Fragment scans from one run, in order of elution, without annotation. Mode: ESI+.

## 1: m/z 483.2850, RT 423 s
Product m/z       Abund
   104.1052          10
   105.1083           4
   118.9177           4
   123.0741           4
   140.0691           3
   155.0015           4
   167.1444           4
   176.9908          14
   181.0233           6
   219.0995           3
   247.0558           4
   265.2657           4
   308.2164           4
   308.3021           5
   313.2783          10
   314.2697          10
   339.2858          25
   340.2893          31
   342.3048           4
   363.2827           7
   428.2312           3
   441.2271           4
   443.2515         100
   444.2546           5
   446.3043           4
   459.2146          12
   477.2276           5
   481.2617           7

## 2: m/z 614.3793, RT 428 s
Product m/z       Abund
   138.0548         100
   159.0937          10
   168.0630          58
   173.0282          10
   186.0748          14
   186.1078           8
   204.0844          32
   209.1948           9
   237.1247          10
   256.2682           9
   264.2686          84
   265.2696          31
   274.1715          11
   341.3045          50
   342.3140          18
   349.2627          13
   365.1315          11
   384.2861          13
   421.2798          12
   424.2865          18
   479.1845           9
   487.3052          18
   502.4983          12
   516.1435           9
   520.5029          42
   521.5136          13
   528.1824           9
   539.3361           9

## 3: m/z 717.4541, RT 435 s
Product m/z       Abund
    86.0946           2
   169.0588           2
   183.1139           2
   184.0722         100
   184.1360           2
   185.0787           3
   200.1351           2
   211.2040           2
   233.1671           3
   240.1299           3
   268.2293          18
   269.2366           4
   282.2818           2
   286.3029           3
   336.1986           2
   339.1457           2
   339.2926           5
   382.2654          15
   383.2734           6
   451.3278           3
   458.6895           2
   467.3616          10
   473.2667           2
   495.3573           8
   540.8476           2
   577.5182           5
   578.5271           3
   607.0811           3

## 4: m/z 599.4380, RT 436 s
Product m/z       Abund
    84.0796          11
    86.0940          28
    95.0816           9
    96.0419          10
   101.0547           9
   101.0764          10
   155.0071          15
   173.0153          15
   173.1265          15
   183.1023           8
   187.1393          19
   197.1261          12
   201.1247          16
   219.1326          56
   229.1166           8
   229.1466           8
   267.2763          15
   284.2500          10
   314.2089          11
   335.0716           8
   341.3033         100
   342.3050          12
   371.2265           9
   464.3459           9
   483.3560          10
   488.2744           8
   535.4252          16
   581.4324          15

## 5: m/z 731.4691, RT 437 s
Product m/z       Abund
    86.0924           8
    87.0518           8
    95.0839           4
   135.1165           7
   172.0711           9
   184.0716         100
   200.1362           7
   237.1234           6
   240.2284           5
   268.2248          30
   269.2286           5
   337.2751          10
   338.2782           5
   339.2883          54
   340.2895          14
   382.2693          70
   383.2718          13
   384.2733           5
   392.2898          11
   393.2888           4
   450.3267          10
   451.3333           5
   467.3580          19
   468.3588           6
   495.3510          21
   496.3619           8
   587.5297           5
   589.5524           9

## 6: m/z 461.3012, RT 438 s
Product m/z       Abund
    93.0690          10
    98.9869          12
   116.0137          26
   140.0619           8
   144.0104           8
   149.1302           8
   162.0168          14
   177.1068           8
   186.1343          10
   198.0166          10
   236.2430           9
   254.2819          30
   266.2807           8
   269.2217          11
   270.2303           8
   272.0807           8
   292.2995          28
   295.2500          14
   312.2711         100
   314.2924          13
   328.1680           7
   358.2863          15
   361.1984          10
   399.2742           8
   415.3025          18
   416.3119           8
   417.2907          12
   423.1785           8

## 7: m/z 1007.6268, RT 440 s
Product m/z       Abund
   341.3036          27
   342.3016           5
   421.2664           6
   464.3103          24
   465.3134           7
   482.3226         100
   483.3264          23
   484.3275           4
   526.3101           9
   527.3007           3

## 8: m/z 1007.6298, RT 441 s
Product m/z       Abund
   184.0699           4
   341.3035          28
   342.3072           6
   421.2677           4
   464.3132          16
   465.3132           5
   482.3222          90
   483.3261          25
   484.3288           3
   506.3605           3
   524.3693         100
   525.3726          27
   526.3074           3
   526.3736           7
   527.3144           2

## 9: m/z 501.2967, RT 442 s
Product m/z       Abund
   145.9949           3
   164.0059           3
   194.9979           2
   308.9480           3
   341.3040          25
   342.3055           2
   361.2740           4
   381.3021           3
   443.2502          14
   461.2622         100
   462.2604           7
   477.2281           8
   495.2379           4

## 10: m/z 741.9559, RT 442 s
Product m/z       Abund
   132.0982           4
   141.0951           5
   168.0621           5
   184.0715         100
   217.1449           5
   276.1414          11
   286.0752           5
   286.1708           6
   341.3026          38
   341.3842           7
   342.3084           5
   349.2773           5
   393.3280           5
   464.3059          23
   465.3191           4
   480.3710           4
   482.3217          38
   483.3329          10
   486.3190           5
   492.4329           6
   524.3735           7
   597.5400           5
   601.5192           4
   603.5281          29
   604.5220           5
   605.5467          38
   606.4254           4
   718.4451           5

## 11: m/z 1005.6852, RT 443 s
Product m/z       Abund
   341.3008           5
   464.3105           4
   482.3225          23
   483.3235           4
   506.3637           2
   524.3685         100
   525.3730          28
   526.3752           4

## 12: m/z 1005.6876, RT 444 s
Product m/z       Abund
   104.1032           3
   341.3034           8
   342.3070           4
   464.3102           5
   482.3201          32
   483.3260           8
   506.3496           2
   524.3687         100
   525.3710          29
   525.4371           3
   526.2836           2
   526.3757           3
   547.3586           2

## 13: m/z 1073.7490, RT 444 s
Product m/z       Abund
   104.1066           4
   138.0498           4
   184.0715          14
   208.0053           3
   366.1399          10
   469.2436           3
   487.2939           4
   524.3603          23
   525.3676           4
   526.3130           4
   527.3231           4
   546.3518         100
   546.4629           3
   547.3021           3
   547.3565          26
   547.4405           3
   548.2944          17
   548.3564          10
   549.2977           5
   550.3806          40
   551.3873          12
   628.5365           3
   630.5581           4
   642.5739           3
   651.3290           4
   905.3958           5
   976.5163           4
  1069.7212           5

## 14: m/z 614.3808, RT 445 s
Product m/z       Abund
    85.0267          10
    96.0433          11
   126.0553          14
   138.0541         100
   139.0580          13
   144.0611          14
   168.0660          72
   173.1536           6
   186.0741          33
   187.0729           9
   204.0840          51
   205.0882          18
   221.1399           6
   233.1465           9
   252.2695           8
   256.2578           8
   264.2675          71
   265.2697          12
   266.2722           7
   319.1619          13
   366.1355          18
   490.4921          14
   491.5148           6
   502.5005          34
   503.4966          16
   504.5010          13
   520.5021          89
   521.5078          20

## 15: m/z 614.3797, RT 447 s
Product m/z       Abund
    86.0945          12
   126.0513          16
   138.0524          77
   138.0749          17
   139.0554          20
   144.0619          14
   168.0633          45
   186.0748          23
   187.1446          10
   204.0852          57
   205.0920          11
   215.1336          12
   233.1474          75
   264.2673          58
   265.2713          30
   282.2783          11
   346.2386          15
   366.1361          29
   381.3045          43
   436.3421          15
   454.3583          10
   464.3452          16
   482.3554          18
   502.4978          35
   520.5062         100
   521.5089          20
   522.5112          11
   595.4385          41

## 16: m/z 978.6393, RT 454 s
Product m/z       Abund
   104.1039           4
   294.3141           8
   312.3242           5
   313.3236           2
   423.2851           3
   448.3152           6
   466.3283         100
   467.3280          21
   468.3333           7
   508.3668           3
   509.3911           2
   510.2859           5
   510.3890          90
   511.2870           2
   511.3935          25
   512.3936           2

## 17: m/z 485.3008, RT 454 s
Product m/z       Abund
   137.1349           2
   176.9925           8
   177.0259           2
   182.1013           2
   194.9994           3
   210.9635           3
   228.9850           2
   247.0950           2
   294.3167           6
   308.9398           5
   312.3222           5
   313.3226           3
   341.2972           5
   346.9648           2
   364.9713           4
   427.2592          12
   445.2655         100
   446.2644           7
   461.2341           4
   464.2770           2
   466.3152           2
   479.2423           7
   480.2477           2
   481.2407           3

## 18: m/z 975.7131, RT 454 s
Product m/z       Abund
   155.0125           3
   294.3144           3
   312.3239           5
   366.1416           2
   448.3169           5
   466.3287          71
   467.3306          13
   508.3733          24
   509.3758          11
   510.2896           5
   510.3893         100
   510.4663           2
   511.3930          39
   512.3958           6

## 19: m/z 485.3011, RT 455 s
Product m/z       Abund
   120.9651           5
   145.9973           5
   163.1479           3
   176.9909          14
   195.0032           5
   221.1212           3
   246.2261           3
   256.0883           3
   267.1262           3
   267.2695           3
   290.0026           4
   294.3078           3
   312.3275           5
   313.2731           4
   341.2957           8
   342.3072           4
   365.2905           5
   365.3340           3
   407.2407           2
   427.2528           8
   445.2688         100
   445.3329           3
   446.2646           3
   461.2347           7
   469.2529           4
   470.3441           3
   479.2634           5
   480.2567           2

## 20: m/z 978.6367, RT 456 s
Product m/z       Abund
    86.0945           3
   312.3234           5
   320.1723           3
   359.1598           3
   419.1824           3
   421.2655           3
   423.2871           4
   425.3206           3
   448.3250           5
   466.3272         100
   467.3300          15
   468.3385          12
   508.3384           3
   508.3729           9
   509.3786          18
   510.2973          11
   510.3907          45
   511.3985           7
   512.3893           3
   530.3501           7
   605.6138           3
   613.8675           3
   633.6262           3
   665.8569           3
   764.4843           3
   778.5220           4
   836.5129           3
   958.8007           3

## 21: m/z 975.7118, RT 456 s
Product m/z       Abund
   155.0102           3
   156.0772           3
   168.0554           3
   184.0671           4
   265.2584           4
   294.3144           5
   312.3427           4
   363.2867           3
   366.1414           5
   366.2263           5
   466.3273          46
   467.3252           9
   490.3270           3
   508.3759         100
   509.3822          14
   510.2901           6
   510.3870          43
   510.4478           4
   511.2939           7
   511.3927          15
   614.3516           3
   630.6189           3
   631.6115           4
   711.5300           4
   733.3983           4
   760.5532           3
   793.9458           5
   848.5471           3

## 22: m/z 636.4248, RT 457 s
Product m/z       Abund
   110.0619           7
   138.0517          12
   151.0576           9
   159.0052           8
   163.1162          11
   168.0660           9
   181.0805           7
   184.0698         100
   204.0838          13
   223.0907           6
   252.2620           7
   279.0324          17
   295.0954           8
   362.2802           6
   370.2576           8
   378.1670           6
   379.2553           7
   384.1980           7
   427.3102           8
   491.4977           9
   504.2711           6
   504.5045           8
   520.4918           6
   580.8735          10
   624.8583           6
   633.3864           7
   634.3503           9
   634.4728           6

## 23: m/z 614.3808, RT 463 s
Product m/z       Abund
    85.0259           3
   126.0518          12
   127.0378           6
   138.0531          92
   139.0571          10
   144.0636           9
   168.0635          63
   169.0670           6
   186.0746          24
   204.0853          39
   205.0868           7
   252.2668           5
   256.2607           4
   264.2682         100
   265.2702          18
   282.2763           6
   283.2803           4
   366.1390          25
   367.1368           6
   490.4951           4
   491.4972           3
   502.4930          19
   503.4959           8
   504.5134           4
   505.5170           4
   520.5072          49
   521.5048           9
   522.5135           4

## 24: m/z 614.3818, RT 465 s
Product m/z       Abund
    85.0267           3
   126.0547           9
   127.0544           4
   138.0535          79
   139.0569           5
   144.0636           9
   145.0461           3
   168.0639          47
   169.0655           6
   186.0760          22
   187.0756           4
   204.0843          38
   252.2663           4
   256.2575           4
   264.2663         100
   265.2719          15
   282.2762           8
   366.1398          22
   367.1342           2
   490.5038           7
   502.4984          16
   503.5038           8
   504.5107          10
   520.5099          42
   521.5090          19
   522.5112           4
   523.5211           2

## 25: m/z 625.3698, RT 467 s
Product m/z       Abund
   120.0762           6
   138.0517          12
   184.0702          28
   203.0513           6
   229.1038           9
   231.1201           6
   235.1288           6
   237.1938           6
   256.2554           6
   264.2641         100
   265.2722          19
   282.2782           7
   285.3006           7
   311.2511           8
   338.2308           7
   341.3045          14
   390.2500           6
   445.1314           8
   493.8657           7
   498.2844           7
   520.4987          11
   616.3763          11
   617.3642          12
   618.4009           6
   622.0192          23
   622.0563          17
   622.3940           7
   623.0288          14

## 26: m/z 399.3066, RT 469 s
Product m/z       Abund
   105.0702          13
   121.0986           8
   146.9933           7
   165.0885           6
   171.1183           6
   178.0628          10
   181.1067           7
   195.1312           9
   205.9374           8
   227.1769           9
   251.0829           7
   254.1657           6
   257.2298           7
   290.1295           8
   296.2077           9
   307.2710           6
   315.2193           8
   340.2251           9
   381.2969           6
   399.3055         100

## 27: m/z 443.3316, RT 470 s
Product m/z       Abund
    88.0743           5
   104.1059           7
   109.0981           5
   112.0889           5
   127.0757           5
   128.0678           7
   143.0824           6
   149.0590          10
   159.1254           6
   167.1065           8
   172.9491           5
   190.9613           5
   194.0903           6
   197.1519           7
   200.1599           5
   237.1098           8
   253.1065           5
   253.1341           8
   267.1101           7
   283.9565           5
   297.2411           5
   313.2036           7
   337.1945          10
   344.3370           6
   358.2032           5
   384.3567           6
   441.2383           5
   443.3330         100

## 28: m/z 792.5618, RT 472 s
Product m/z       Abund
   184.0717          37
   185.0755           7
   186.0768           2
   265.2512           5
   267.2679           4
   339.2866           5
   341.3026           4
   352.2884           3
   353.2798           2
   354.3010           2
   603.5365           5
   604.5428           5
   605.5491         100
   606.5531          52
   607.5544           9
   788.6136           3

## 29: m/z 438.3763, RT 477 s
Product m/z       Abund
    81.0729           9
    84.0771           6
    97.0958           5
   102.0855          17
   102.1051           6
   107.0458           6
   110.1035           7
   120.0783           5
   123.1173          12
   135.0785           5
   139.1079           5
   162.1281           6
   187.0206           5
   194.9902           7
   197.0757           6
   197.1261           5
   209.1223           5
   212.1038           8
   224.1375           5
   228.9828           5
   246.9669           5
   269.8027           5
   283.2614          71
   284.2680          11
   300.2798           7
   340.3172         100
   351.1444           5
   421.2907           5

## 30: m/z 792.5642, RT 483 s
Product m/z       Abund
    97.0993           3
   184.0718          51
   185.0739           5
   186.0751           2
   265.2535           6
   267.2654           2
   339.2869           5
   341.3025           4
   352.2818           6
   354.2965           3
   603.5289           4
   604.5400           5
   605.5479         100
   606.5526          48
   607.5542          10
   651.5377           2

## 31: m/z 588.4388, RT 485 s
Product m/z       Abund
    87.0986           8
   101.0417           7
   104.1048          42
   105.1094           8
   111.0778           8
   125.0023          22
   160.0940           7
   163.1107           8
   172.1108           7
   182.0475           9
   184.0718         100
   185.0728           7
   235.0949           6
   298.1624           5
   341.3340           7
   375.3067           6
   413.1870           6
   473.3123           6
   573.9702           7
   585.3887           8
   585.4393           6
   588.4393          70

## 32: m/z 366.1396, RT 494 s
Product m/z       Abund
    86.0970           9
   111.0965           7
   121.1017          13
   198.1858           6
   233.1196          11
   309.2803           9
   324.3254         100
   325.3317           6

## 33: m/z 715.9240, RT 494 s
Product m/z       Abund
   107.0854           3
   168.0741           4
   184.0723         100
   185.0757           4
   186.0768           3
   204.0826          22
   229.1181           5
   263.2404           3
   325.1587           3
   337.2410           4
   339.2843          14
   340.2870           7
   366.1400           4
   366.1736           3
   378.2740           9
   520.5081           4
   521.5129           5
   522.3759           3
   529.3770           3
   529.4988           3
   531.2912           3
   562.9663           3
   575.5466           6
   576.5046           4
   577.5208          28
   578.5259          12
   708.3992           3
   714.4111           3

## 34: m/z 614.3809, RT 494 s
Product m/z       Abund
   109.0271           2
   126.0532           8
   138.0523          75
   139.0556           8
   144.0656           8
   149.1346           2
   168.0629          44
   169.0700           5
   186.0751          26
   187.0831           3
   204.0860          42
   205.0881           6
   252.2663           8
   256.2623           4
   264.2679         100
   265.2699           9
   282.2771          11
   283.2777           2
   366.1358          13
   368.1353           3
   490.4974           4
   502.4937          15
   503.4979           7
   504.5029           6
   505.5196           2
   520.5080          46
   521.5134          17
   522.5122           7

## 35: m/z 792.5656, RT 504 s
Product m/z       Abund
    95.0844           2
   184.0719          77
   185.0740           5
   186.0774           4
   265.2501           5
   339.2871           3
   341.3016           4
   352.2867           5
   421.2699           2
   603.5291           6
   604.5444           5
   605.5490         100
   606.5533          44
   607.5582          10
   651.5339           2
   735.5289           5
   788.6136           3
   789.6180           2

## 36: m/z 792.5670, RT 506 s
Product m/z       Abund
   111.1147           2
   146.9791           9
   184.0720         100
   185.0760          10
   186.0758           4
   247.2402           2
   265.2498           4
   339.2866           3
   341.3069           4
   352.2832           4
   353.2881           2
   589.5543           6
   591.5683           2
   603.5309           2
   604.5356           3
   605.5486          69
   606.5532          33
   607.5543           5
   611.5344           3
   735.5285          14
   736.5341           7
   737.5429           6
   789.6076           2

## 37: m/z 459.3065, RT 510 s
Product m/z       Abund
    84.0771           8
    95.0849          10
    97.0730           5
   117.0141           4
   137.1359           6
   165.9096           6
   177.1643           5
   184.0726          10
   189.0073           5
   189.0876           6
   215.1035           6
   225.0348           5
   253.1210           6
   307.3036           5
   311.1966           6
   337.2023           5
   342.2801           7
   457.3435          72
   459.3081         100

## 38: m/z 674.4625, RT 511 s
Product m/z       Abund
   123.1082           4
   184.0721         100
   219.1764           6
   264.2742           5
   267.1194          42
   268.1242          13
   311.2565          30
   313.2797           7
   323.1862          43
   324.1795           7
   331.2058           5
   337.2113           6
   363.2189           8
   379.2408           9
   379.2761          10
   412.1992           5
   415.1745          12
   420.3010           5
   433.1891          14
   471.2296          14
   527.2824           8
   527.3199           5
   528.3074           6
   571.3021           5
   584.3241           4
   639.4099           5
   671.9070           5
   674.4610           4

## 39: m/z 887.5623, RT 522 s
Product m/z       Abund
   119.0826           9
   149.1021          10
   157.0981           8
   184.0707          98
   185.0754          12
   203.1787          13
   267.2716           8
   283.0190          61
   287.2318          13
   339.2906          18
   341.3036          41
   342.3032          11
   548.5469           9
   603.5298           7
   606.5487          10
   625.5164          36
   626.5161          10
   627.5350         100
   628.5391          45
   629.5450          73
   629.7715           9
   630.5480          20
   631.5650          16
   826.6614           9
   884.5857           8
   884.7455          13
   885.5439           7
   887.5637          11

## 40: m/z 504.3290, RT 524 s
Product m/z       Abund
   107.0465           7
   109.0983           7
   137.0579           5
   163.1107          13
   173.0913           5
   184.0719           9
   190.1230          10
   208.1294          11
   209.1157           6
   210.1128           8
   216.1009           8
   218.1164           5
   223.1353           5
   233.2201           5
   236.1254          20
   249.1107           5
   254.1376          21
   264.2662           6
   298.1060           5
   305.1660           6
   310.1960           5
   333.1850           6
   388.2421           7
   392.2005           6
   444.3045          47
   445.2997          10
   502.3171           5
   504.3271         100

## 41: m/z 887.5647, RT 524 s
Product m/z       Abund
    86.0943          11
    87.0423           7
   107.0862           9
   119.0835           7
   121.1059           8
   131.0806           6
   145.1035           6
   159.0914           7
   175.1523           7
   184.0726         100
   269.2204          16
   270.2277           6
   283.0195          40
   341.3038          43
   342.3058          13
   385.2732           7
   527.2504           8
   605.5404           8
   625.5074          22
   626.5339          11
   627.5324          78
   628.5406          40
   629.5533          55
   630.5483          20
   700.5231           7
   884.7274          10
   885.5543           7
   885.9096           7

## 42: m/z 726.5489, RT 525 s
Product m/z       Abund
   146.9794          18
   164.9927           4
   184.0712          26
   185.0758           6
   203.1800           4
   263.2350           4
   269.2272           4
   279.2673           4
   307.2969           5
   330.2826           7
   337.2747          44
   338.2765           7
   339.2880          47
   361.2713          15
   363.2877           5
   390.2759           6
   392.2898           6
   502.4967           3
   542.4882         100
   543.4929          41
   544.4929           8
   585.5220          48
   586.5231          18
   587.5328          11
   666.4820          92
   667.4821          26
   668.4900          10
   726.5576          22

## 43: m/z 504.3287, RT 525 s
Product m/z       Abund
   131.0892           8
   133.0314           5
   135.0827           5
   146.1057           5
   153.0535           6
   163.1087          10
   180.1344           9
   184.0709          13
   190.1242           6
   206.1155           5
   210.0975           5
   216.1032           5
   218.1103           9
   230.1384           5
   236.1264          25
   236.1727           5
   247.0936           5
   254.1374           9
   264.2708           7
   306.1785           5
   332.1711           6
   361.2765           6
   363.2975           5
   388.2315           6
   392.2018          16
   444.3091          54
   445.3095          13
   504.3313         100

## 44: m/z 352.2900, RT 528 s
Product m/z       Abund
    82.0628           5
   104.1073           3
   124.9979           4
   184.0717         100
   185.1044           5
   186.0764           9
   193.0771           3
   217.1190           3
   225.0954           3
   228.0764           2
   236.2332           3
   239.2325           3
   241.1112           4
   256.2645           8
   264.2673          70
   264.3326           3
   265.2687          18
   266.2767           6
   333.2972           2
   350.1607           2

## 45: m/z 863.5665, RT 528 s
Product m/z       Abund
   109.1011           8
   111.1137          10
   135.1074          13
   184.0700          90
   185.0735          17
   186.0762          14
   203.1765           8
   238.0947          11
   247.2410          12
   264.2625          10
   266.2566           8
   267.2620          11
   318.2130           8
   601.5202          10
   603.5317         100
   604.5389          51
   605.5492          53
   605.5985          14
   606.5549          20
   607.5605           9
   658.5900           9
   719.6220          12
   802.5449           8
   803.0059          10
   805.5661           9
   858.6044           9
   860.7275          15
   861.6353           9

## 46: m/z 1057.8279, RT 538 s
Product m/z       Abund
   184.0797           4
   338.2631           4
   430.3195           3
   486.2440           3
   496.3620           3
   497.3614           2
   542.4927           3
   561.2306           3
   643.6110           2
   666.4771          11
   666.5228           4
   667.5011           4
   724.5162           3
   725.4082           2
   725.5540         100
   726.0104           2
   726.5558          34
   726.6918           2
   727.5597          10
   780.5582           2
   786.5812           3
   794.6014           2
   808.5846           5
   810.5865           2
   810.7477           2
   814.6605           2
   858.0147           3
   874.0038           3

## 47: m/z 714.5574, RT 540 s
Product m/z       Abund
   123.0850           3
   124.9986           3
   184.0720         100
   185.0746           4
   186.0888           2
   337.2754           7
   339.1036           2
   339.2867           7
   378.2760           5
   462.3018           2
   469.2542           3
   511.3611           2
   542.4981           2
   575.5590           4
   577.5161          39
   578.5114           3
   666.4817          22
   667.5015           5
   668.4858           5
   703.5801          14
   704.5700           9
   705.5752           3
   712.5208           3

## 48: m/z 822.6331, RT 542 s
Product m/z       Abund
   146.9780           4
   184.0712         100
   185.0741           4
   617.5864           2
   637.5521           2
   759.5235           3
   760.5226           2
   761.5425          11
   762.5479           5
   763.5579           7
   764.5676           3
   765.5705           3
   818.6087           3
   819.6006           4
   820.6172          14
   822.6309          17

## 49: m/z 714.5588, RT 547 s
Product m/z       Abund
   184.0724         100
   185.0802           2
   337.2698           2
   339.2876           6
   340.2851           3
   575.5382           3
   577.5181          29
   578.5146           2
   578.5438           2
   666.4804           9
   667.4979           4
   703.5764          11
   704.5668           3
   714.5505           4

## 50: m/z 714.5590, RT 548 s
Product m/z       Abund
    86.0959           5
   124.9928           3
   184.0720         100
   184.1213           4
   185.0734           3
   289.1548           2
   334.1793           2
   337.2651           3
   339.2865          13
   340.2942           3
   352.1793           3
   353.1591           3
   363.1865           3
   378.2779           5
   454.2862           2
   465.2696           2
   480.3129           2
   521.5235           2
   543.4758           4
   573.6391           3
   575.5360           3
   577.5156          40
   577.7768           2
   578.5220           3
   666.4847           6
   667.5033           4
   703.5659           4
   704.5716           5

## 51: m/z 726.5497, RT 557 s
Product m/z       Abund
    95.0834           4
   109.0976           4
   123.1173           4
   146.9806          12
   184.0708          27
   185.0759           4
   263.2343           4
   306.2813           5
   307.2952           7
   337.2712          71
   338.2782          15
   339.2883          53
   340.2945           4
   361.2689           5
   365.3006           4
   390.2746          13
   392.2916          12
   520.5018           4
   542.4879         100
   543.4941          38
   544.4921           8
   585.5212          28
   586.5240          14
   587.5320          11
   666.4817          96
   667.4841          52
   668.4874           7
   726.5598          23

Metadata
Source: Homo sapiens
Mass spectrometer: maXis
Clinical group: cystic fibrosis
Extract: ethyl acetate and methanol
Method: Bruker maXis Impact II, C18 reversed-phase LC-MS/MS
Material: sputum
Title: Longitudinal CF Sputum Samples
